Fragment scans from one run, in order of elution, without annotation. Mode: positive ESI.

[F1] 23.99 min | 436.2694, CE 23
BEGIN PEAKS
[285.974,889]
[251.145,768]
[224.806,856]
[209.072,767]
[200.084,842]
[98.053,785]
[88.935,1000]
[87.046,857]
[83.986,803]
END PEAKS

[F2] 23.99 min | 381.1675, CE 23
BEGIN PEAKS
[381.167,1000]
[269.839,68]
[207.949,61]
[202.066,96]
[141.942,54]
[140.974,65]
[104.134,59]
[101.069,56]
END PEAKS

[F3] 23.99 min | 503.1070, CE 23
BEGIN PEAKS
[483.831,258]
[456.851,257]
[415.038,727]
[331.116,271]
[320.874,197]
[299.062,1000]
[281.054,297]
[267.019,232]
[174.055,243]
[167.055,352]
[149.045,290]
[79.878,262]
END PEAKS

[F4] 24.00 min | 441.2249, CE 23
BEGIN PEAKS
[441.225,1000]
[388.704,41]
[372.912,43]
[258.899,35]
[228.949,34]
[213.222,36]
[160.211,35]
[137.954,34]
[93.995,33]
[93.019,40]
[53.061,37]
END PEAKS

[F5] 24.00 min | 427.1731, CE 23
BEGIN PEAKS
[427.173,1000]
[415.956,158]
[364.742,164]
[223.836,183]
[168.038,154]
[154.876,156]
[122.997,166]
END PEAKS

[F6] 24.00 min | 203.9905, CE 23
BEGIN PEAKS
[203.990,1000]
[122.937,141]
[99.989,113]
[60.039,137]
END PEAKS

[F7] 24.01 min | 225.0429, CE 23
BEGIN PEAKS
[225.043,1000]
[219.159,351]
[130.991,324]
[112.106,318]
[99.897,307]
END PEAKS

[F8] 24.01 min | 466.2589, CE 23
BEGIN PEAKS
[372.668,724]
[354.223,741]
[191.883,799]
[120.118,1000]
END PEAKS

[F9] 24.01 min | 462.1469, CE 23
BEGIN PEAKS
[455.160,919]
[330.704,1000]
[273.801,899]
[268.893,928]
[230.807,906]
[111.908,903]
END PEAKS

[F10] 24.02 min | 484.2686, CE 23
BEGIN PEAKS
[484.275,1000]
[101.897,427]
[99.889,444]
[98.945,414]
END PEAKS

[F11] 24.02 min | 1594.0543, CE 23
BEGIN PEAKS
[849.013,920]
[470.084,1000]
[346.356,892]
[330.531,872]
[277.908,987]
[257.806,786]
[238.234,848]
END PEAKS

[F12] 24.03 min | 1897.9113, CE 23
BEGIN PEAKS
[1842.272,748]
[1525.553,748]
[1147.141,784]
[766.011,819]
[732.378,632]
[449.556,661]
[439.503,599]
[411.581,709]
[333.290,634]
[202.066,1000]
[174.080,558]
END PEAKS

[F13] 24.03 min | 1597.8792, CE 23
BEGIN PEAKS
[1064.403,891]
[803.603,832]
[590.867,1000]
[538.824,911]
[524.802,919]
[263.995,945]
[209.529,778]
[166.935,852]
END PEAKS

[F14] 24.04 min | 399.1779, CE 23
BEGIN PEAKS
[399.178,1000]
[294.306,26]
[264.775,28]
[239.834,26]
[214.979,24]
END PEAKS

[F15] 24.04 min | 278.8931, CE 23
BEGIN PEAKS
[247.881,1000]
[220.024,994]
[168.960,928]
[100.005,792]
[66.090,920]
END PEAKS

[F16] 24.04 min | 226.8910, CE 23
BEGIN PEAKS
[226.890,922]
[150.927,962]
[133.618,837]
[95.485,888]
[60.327,787]
[58.486,1000]
END PEAKS

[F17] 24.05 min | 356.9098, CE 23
BEGIN PEAKS
[332.960,582]
[302.371,541]
[287.007,1000]
[260.161,502]
END PEAKS

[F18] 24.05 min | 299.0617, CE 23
BEGIN PEAKS
[225.128,1000]
[167.791,835]
[138.089,762]
[123.078,785]
[81.991,854]
END PEAKS

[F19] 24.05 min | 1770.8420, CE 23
BEGIN PEAKS
[1309.168,898]
[1218.939,975]
[960.252,910]
[655.341,871]
[570.503,968]
[562.793,904]
[529.522,1000]
[510.617,859]
[304.062,964]
[220.239,968]
END PEAKS

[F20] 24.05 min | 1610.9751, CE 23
BEGIN PEAKS
[1382.468,858]
[1032.406,824]
[504.471,770]
[439.403,693]
[241.325,869]
[210.023,851]
[209.391,789]
[205.893,807]
[202.089,688]
[155.259,885]
[150.194,1000]
END PEAKS

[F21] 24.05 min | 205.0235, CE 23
BEGIN PEAKS
[205.023,1000]
[202.066,160]
[186.081,88]
[142.012,99]
[98.013,104]
[88.978,162]
END PEAKS

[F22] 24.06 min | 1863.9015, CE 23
BEGIN PEAKS
[1732.135,852]
[1421.453,819]
[927.851,820]
[428.693,802]
[341.779,716]
[306.702,708]
[302.679,1000]
[276.518,775]
[194.712,715]
[188.841,734]
[150.383,881]
END PEAKS

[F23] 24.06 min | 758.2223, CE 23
BEGIN PEAKS
[758.217,44]
[503.107,527]
[429.089,572]
[415.037,407]
[359.029,311]
[358.049,41]
[355.070,415]
[355.044,73]
[341.019,78]
[299.062,1000]
[295.104,94]
[281.051,293]
[239.095,243]
[225.044,92]
[221.085,136]
[167.055,115]
[88.978,45]
END PEAKS

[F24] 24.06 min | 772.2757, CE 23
BEGIN PEAKS
[394.741,880]
[329.111,1000]
[255.656,801]
[126.238,842]
[99.631,787]
[89.595,900]
END PEAKS

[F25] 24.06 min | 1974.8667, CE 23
BEGIN PEAKS
[1671.908,810]
[1050.690,816]
[557.717,1000]
[445.240,688]
[373.478,750]
[371.376,674]
[352.484,651]
[351.953,655]
[351.841,680]
[187.161,696]
[164.381,732]
END PEAKS

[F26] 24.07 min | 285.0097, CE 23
BEGIN PEAKS
[193.791,1000]
[54.962,907]
END PEAKS

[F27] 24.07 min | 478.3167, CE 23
BEGIN PEAKS
[377.682,509]
[345.177,465]
[202.089,1000]
[192.188,492]
[119.048,490]
[94.882,433]
[86.984,518]
[52.993,436]
END PEAKS

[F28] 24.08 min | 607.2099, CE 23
BEGIN PEAKS
[554.618,958]
[445.542,955]
[311.135,855]
[306.266,1000]
[229.737,877]
[193.912,869]
[152.127,851]
[80.081,851]
END PEAKS

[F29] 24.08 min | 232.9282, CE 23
BEGIN PEAKS
[232.928,930]
[202.066,1000]
[165.877,637]
[119.851,507]
[105.113,525]
END PEAKS

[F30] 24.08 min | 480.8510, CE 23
BEGIN PEAKS
[379.201,1000]
[279.769,995]
[194.064,869]
[185.901,777]
[159.932,964]
[120.853,908]
[115.035,866]
END PEAKS

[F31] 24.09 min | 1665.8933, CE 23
BEGIN PEAKS
[1645.149,863]
[1448.957,935]
[1326.695,831]
[1011.541,843]
[872.003,890]
[806.601,933]
[789.099,813]
[612.223,933]
[564.864,787]
[342.056,1000]
[220.283,775]
[191.737,807]
[167.037,894]
[159.353,958]
[156.169,784]
END PEAKS

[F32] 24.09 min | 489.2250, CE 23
BEGIN PEAKS
[489.225,1000]
[418.996,74]
[240.898,72]
[191.888,65]
[108.057,64]
[67.080,61]
[54.020,76]
END PEAKS

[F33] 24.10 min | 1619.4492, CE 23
BEGIN PEAKS
[1112.770,891]
[715.103,961]
[650.264,872]
[627.869,975]
[583.315,999]
[443.710,917]
[340.151,854]
[225.967,1000]
[220.717,913]
[150.101,774]
END PEAKS

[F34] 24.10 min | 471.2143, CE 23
BEGIN PEAKS
[471.215,1000]
[422.075,205]
[220.274,235]
[220.055,195]
[215.200,179]
[186.945,203]
[64.893,231]
[62.981,167]
[52.058,198]
END PEAKS

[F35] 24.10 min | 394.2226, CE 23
BEGIN PEAKS
[370.111,954]
[352.142,1000]
[75.933,924]
END PEAKS

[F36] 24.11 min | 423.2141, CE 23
BEGIN PEAKS
[423.214,1000]
[391.228,81]
[348.091,73]
[341.960,83]
[189.209,75]
[80.976,107]
[54.000,73]
END PEAKS

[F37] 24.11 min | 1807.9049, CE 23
BEGIN PEAKS
[1696.863,1000]
[1065.680,875]
[1010.405,851]
[400.008,804]
[368.905,745]
[215.155,797]
[188.537,742]
END PEAKS

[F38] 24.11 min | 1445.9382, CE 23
BEGIN PEAKS
[849.296,1000]
[795.781,857]
[682.283,893]
[625.566,800]
[585.174,844]
[486.743,834]
[465.056,833]
[351.751,755]
END PEAKS

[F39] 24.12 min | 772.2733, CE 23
BEGIN PEAKS
[686.602,925]
[660.936,924]
[370.125,1000]
[358.666,847]
[127.129,923]
END PEAKS

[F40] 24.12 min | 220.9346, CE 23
BEGIN PEAKS
[127.682,140]
[126.108,150]
[100.161,159]
[90.977,1000]
[59.325,151]
END PEAKS

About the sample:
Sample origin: Homo sapiens
Acquired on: Thermo Orbitrap Exploris 240
Sample: material: cultured fibroblast cells; time: 24 hours post infection; treatment: mock infection; strain: HFF-hTERT fibroblasts; infection status: Uninfected
Study: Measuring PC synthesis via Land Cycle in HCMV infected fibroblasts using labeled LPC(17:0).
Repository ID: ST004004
